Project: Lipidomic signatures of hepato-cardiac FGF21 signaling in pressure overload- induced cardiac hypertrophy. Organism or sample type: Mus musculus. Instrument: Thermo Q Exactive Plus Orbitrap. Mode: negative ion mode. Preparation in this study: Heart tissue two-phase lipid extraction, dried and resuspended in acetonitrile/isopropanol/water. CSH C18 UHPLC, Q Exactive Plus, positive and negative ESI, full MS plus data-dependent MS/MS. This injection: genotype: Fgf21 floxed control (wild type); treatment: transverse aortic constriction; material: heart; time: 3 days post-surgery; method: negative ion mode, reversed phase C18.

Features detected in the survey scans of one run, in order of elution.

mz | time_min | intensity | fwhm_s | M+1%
693.0383 | 7.04 | 7.4e4 | 5 | -
334.9971 | 7.04 | 6.8e4 | 5 | -
325.1846 | 7.05 | 1.8e5 | 18 | -
880.5117 | 7.05 | 9.8e4 | 8 | -
797.5322 | 7.05 | 9.6e4 | 6 | -
611.0337 | 7.05 | 8.8e4 | 22 | -
169.0857 | 7.05 | 8.0e4 | 11 | -
609.0382 | 7.05 | 7.8e4 | 12 | -
380.9995 | 7.05 | 7.3e4 | 6 | -
363.0291 | 7.06 | 1.2e5 | 13 | -
229.0088 | 7.06 | 1.1e5 | 60 | -
627.0293 | 7.06 | 9.7e4 | 11 | -
745.5031 | 7.06 | 8.9e4 | 4 | -
216.9922 | 7.06 | 7.1e4 | 35 | -
447.0275 | 7.06 | 6.6e4 | 16 | -
307.0022 | 7.06 | 6.4e4 | 12 | -
988.4750 | 7.07 | 1.2e5 | 8 | -
974.4908 | 7.07 | 1.2e5 | 3 | -
477.0374 | 7.07 | 9.1e4 | 15 | -
205.0084 | 7.07 | 9.0e4 | 32 | -
459.0474 | 7.07 | 7.0e4 | 12 | -
758.5132 | 7.08 | 2.6e5 | 15 | -
339.0086 | 7.08 | 1.0e5 | 12 | -
170.9898 | 7.08 | 1.0e5 | 6 | -
401.0059 | 7.08 | 8.1e4 | 12 | -
593.0434 | 7.09 | 7.9e4 | 10 | -
629.0246 | 7.09 | 6.8e4 | 10 | -
1001.5066 | 7.10 | 1.1e5 | 13 | 98
206.9876 | 7.10 | 7.8e4 | 13 | -
339.2002 | 7.10 | 7.0e4 | 14 | -
204.9884 | 7.10 | 6.6e4 | 10 | -
663.0472 | 7.10 | 6.1e4 | 12 | -
525.0187 | 7.10 | 6.0e4 | 10 | -
201.8580 | 7.12 | 1.4e5 | 8 | -
513.0190 | 7.12 | 9.3e4 | 18 | -
453.0183 | 7.12 | 8.1e4 | 53 | -
405.0175 | 7.12 | 7.1e4 | 15 | -
180.9905 | 7.12 | 6.6e4 | 6 | -
505.0328 | 7.13 | 8.8e4 | 6 | -
921.4599 | 7.13 | 7.1e4 | 4 | -
559.0214 | 7.13 | 6.5e4 | 5 | -
697.0501 | 7.13 | 6.4e4 | 7 | -
471.0096 | 7.13 | 6.1e4 | 6 | -
848.5450 | 7.15 | 1.4e5 | 14 | -
413.0256 | 7.15 | 1.0e5 | 25 | -
659.0359 | 7.15 | 7.6e4 | 11 | -
413.0059 | 7.15 | 6.6e4 | 6 | -
580.4947 | 7.16 | 1.6e5 | 6 | -
792.5542 | 7.16 | 1.3e5 | 8 | 57
353.0245 | 7.16 | 9.0e4 | 5 | -
567.0282 | 7.16 | 8.8e4 | 6 | -
511.0396 | 7.16 | 7.9e4 | 11 | -
555.0293 | 7.16 | 7.7e4 | 12 | -
279.0062 | 7.18 | 7.4e4 | 6 | -
499.0038 | 7.18 | 7.1e4 | 13 | -
228.9898 | 7.18 | 6.0e4 | 6 | -
212.9099 | 7.19 | 9.3e4 | 5 | -
329.0071 | 7.19 | 9.0e4 | 10 | -
625.0316 | 7.19 | 6.4e4 | 5 | -
231.9311 | 7.20 | 2.6e5 | 12 | -
449.0069 | 7.20 | 8.5e4 | 26 | -
331.0226 | 7.20 | 8.3e4 | 9 | -
397.0127 | 7.20 | 6.5e4 | 11 | -
936.4550 | 7.21 | 2.8e5 | 7 | -
806.5343 | 7.21 | 1.3e5 | 17 | 77
547.0214 | 7.21 | 9.9e4 | 37 | -
421.0124 | 7.21 | 8.3e4 | 13 | -
543.0463 | 7.21 | 7.8e4 | 9 | -
583.0392 | 7.21 | 6.8e4 | 10 | -
385.0111 | 7.21 | 6.2e4 | 9 | -
744.5641 | 7.22 | 1.9e5 | 8 | 53
220.8866 | 7.22 | 1.4e5 | 17 | -
539.0344 | 7.22 | 1.0e5 | 4 | -
423.0080 | 7.22 | 1.0e5 | 43 | -
235.0029 | 7.22 | 7.7e4 | 13 | -
457.0312 | 7.22 | 6.2e4 | 5 | -
473.0252 | 7.22 | 6.2e4 | 10 | -
185.0055 | 7.22 | 5.8e4 | 6 | -
262.9949 | 7.23 | 1.1e5 | 12 | -
601.0304 | 7.23 | 8.3e4 | 19 | -
505.0115 | 7.23 | 8.2e4 | 3 | -
403.0219 | 7.23 | 7.7e4 | 9 | -
443.0166 | 7.23 | 6.8e4 | 7 | -
215.0129 | 7.23 | 5.9e4 | 9 | -
485.0247 | 7.24 | 1.1e5 | 11 | -
465.0180 | 7.24 | 1.0e5 | 38 | -
317.0065 | 7.24 | 1.0e5 | 14 | -
693.0364 | 7.24 | 8.5e4 | 6 | -
495.0286 | 7.24 | 8.4e4 | 38 | -
914.5749 | 7.24 | 7.8e4 | 7 | -
503.0163 | 7.24 | 7.0e4 | 9 | -
284.9967 | 7.24 | 6.2e4 | 10 | -
535.0228 | 7.24 | 5.9e4 | 5 | -
159.9774 | 7.26 | 2.2e5 | 11 | 21
819.5373 | 7.26 | 1.8e5 | 8 | -
455.0148 | 7.26 | 9.2e4 | 19 | -
333.0183 | 7.26 | 8.6e4 | 11 | -
515.0150 | 7.26 | 8.0e4 | 35 | -
523.0230 | 7.26 | 7.8e4 | 5 | -
411.0101 | 7.26 | 7.7e4 | 7 | -
295.0011 | 7.26 | 7.5e4 | 7 | -
219.0042 | 7.26 | 6.6e4 | 5 | -
691.0420 | 7.27 | 1.0e5 | 13 | -
653.0444 | 7.27 | 1.0e5 | 12 | -
775.5302 | 7.27 | 9.6e4 | 10 | -
565.0484 | 7.27 | 9.5e4 | 18 | -
418.9961 | 7.27 | 9.1e4 | 5 | -
509.0436 | 7.27 | 8.5e4 | 7 | -
363.0289 | 7.27 | 8.2e4 | 3 | -
240.9911 | 7.27 | 8.1e4 | 7 | -
789.2501 | 7.27 | 7.6e4 | 6 | -
639.0288 | 7.27 | 7.5e4 | 27 | -
533.0424 | 7.27 | 7.2e4 | 55 | -
659.0548 | 7.27 | 6.3e4 | 4 | -
335.0136 | 7.27 | 6.0e4 | 9 | -
611.0337 | 7.28 | 8.8e4 | 17 | -
358.9958 | 7.28 | 6.7e4 | 6 | -
260.9987 | 7.28 | 6.3e4 | 12 | -
565.0120 | 7.28 | 6.2e4 | 42 | -
743.5287 | 7.29 | 2.5e5 | 4 | -
917.5416 | 7.29 | 1.8e5 | 12 | -
880.5985 | 7.29 | 1.3e5 | 8 | -
198.9408 | 7.29 | 1.2e5 | 14 | -
983.4950 | 7.29 | 1.1e5 | 12 | -
233.1542 | 7.29 | 1.1e5 | 40 | -
559.0409 | 7.29 | 1.1e5 | 10 | -
156.8935 | 7.29 | 9.1e4 | 40 | -
537.0180 | 7.29 | 8.2e4 | 40 | -
289.0111 | 7.29 | 7.8e4 | 5 | -
603.0473 | 7.29 | 7.1e4 | 39 | -
365.0049 | 7.29 | 6.8e4 | 3 | -
249.0190 | 7.29 | 6.3e4 | 9 | -
774.5456 | 7.30 | 2.0e5 | 9 | 60
742.5257 | 7.30 | 1.8e5 | 13 | -
159.8925 | 7.30 | 9.7e4 | 17 | -
433.0486 | 7.30 | 6.8e4 | 6 | -
495.0091 | 7.30 | 6.4e4 | 15 | -
587.0354 | 7.30 | 6.2e4 | 7 | -
158.8918 | 7.30 | 6.2e4 | 9 | -
856.5114 | 7.31 | 1.7e5 | 15 | 55
557.0253 | 7.31 | 8.5e4 | 13 | -
641.0445 | 7.31 | 7.8e4 | 13 | -
277.0105 | 7.31 | 7.6e4 | 28 | -
577.0315 | 7.31 | 7.4e4 | 50 | -
523.0397 | 7.31 | 6.9e4 | 6 | -
770.5141 | 7.31 | 6.6e4 | 7 | -
347.0145 | 7.31 | 6.3e4 | 5 | -
649.0315 | 7.31 | 5.8e4 | 4 | -
579.0274 | 7.32 | 1.0e5 | 14 | -
245.0039 | 7.32 | 1.0e5 | 25 | -
212.9972 | 7.32 | 9.8e4 | 19 | -
531.0272 | 7.32 | 7.3e4 | 5 | -
303.0271 | 7.32 | 6.2e4 | 10 | -
597.0545 | 7.32 | 6.0e4 | 15 | -
916.5385 | 7.33 | 2.8e5 | 10 | -
952.4914 | 7.33 | 2.7e5 | 10 | -
162.8921 | 7.33 | 1.8e5 | 5 | -
202.9387 | 7.33 | 1.2e5 | 6 | -
631.0221 | 7.33 | 7.7e4 | 7 | -
360.9937 | 7.33 | 7.5e4 | 5 | -
348.9931 | 7.33 | 7.2e4 | 6 | -
803.3095 | 7.33 | 6.3e4 | 7 | -
417.0369 | 7.33 | 6.3e4 | 8 | -
203.9401 | 7.33 | 6.1e4 | 5 | -
948.5430 | 7.34 | 1.2e5 | 11 | -
775.5488 | 7.34 | 9.4e4 | 9 | -
647.0528 | 7.34 | 8.4e4 | 38 | -
918.5451 | 7.34 | 7.3e4 | 6 | -
497.0609 | 7.34 | 6.5e4 | 4 | -
870.5476 | 7.36 | 1.7e5 | 12 | -
469.0295 | 7.36 | 1.2e5 | 39 | -
832.5510 | 7.36 | 1.1e5 | 8 | -
675.0469 | 7.36 | 9.2e4 | 7 | -
427.0209 | 7.36 | 8.8e4 | 21 | -
467.0144 | 7.36 | 8.4e4 | 9 | -
459.0278 | 7.36 | 8.1e4 | 26 | -
615.0462 | 7.36 | 7.8e4 | 22 | -
982.4969 | 7.36 | 7.6e4 | 7 | -
249.0154 | 7.36 | 7.2e4 | 33 | -
619.0595 | 7.36 | 6.9e4 | 19 | -
399.0101 | 7.36 | 6.9e4 | 16 | -
545.0055 | 7.36 | 6.5e4 | 5 | -
274.9959 | 7.36 | 6.4e4 | 10 | -
507.0281 | 7.36 | 6.3e4 | 23 | -
299.0162 | 7.36 | 6.1e4 | 9 | -
525.0187 | 7.37 | 8.5e4 | 26 | -
389.0062 | 7.37 | 8.5e4 | 41 | -
593.0249 | 7.37 | 8.3e4 | 16 | -
819.5521 | 7.37 | 8.3e4 | 12 | -
984.4965 | 7.37 | 7.2e4 | 16 | -
245.0037 | 7.37 | 7.1e4 | 3 | -
154.9912 | 7.37 | 7.1e4 | 37 | -
211.0015 | 7.37 | 6.0e4 | 4 | -
449.0235 | 7.37 | 6.0e4 | 10 | -
467.0339 | 7.38 | 8.1e4 | 34 | -
439.0026 | 7.38 | 7.3e4 | 29 | -
160.9784 | 7.38 | 6.1e4 | 3 | -
950.4913 | 7.39 | 2.1e5 | 13 | -
519.0267 | 7.39 | 9.7e4 | 20 | -
595.0224 | 7.39 | 9.3e4 | 8 | -
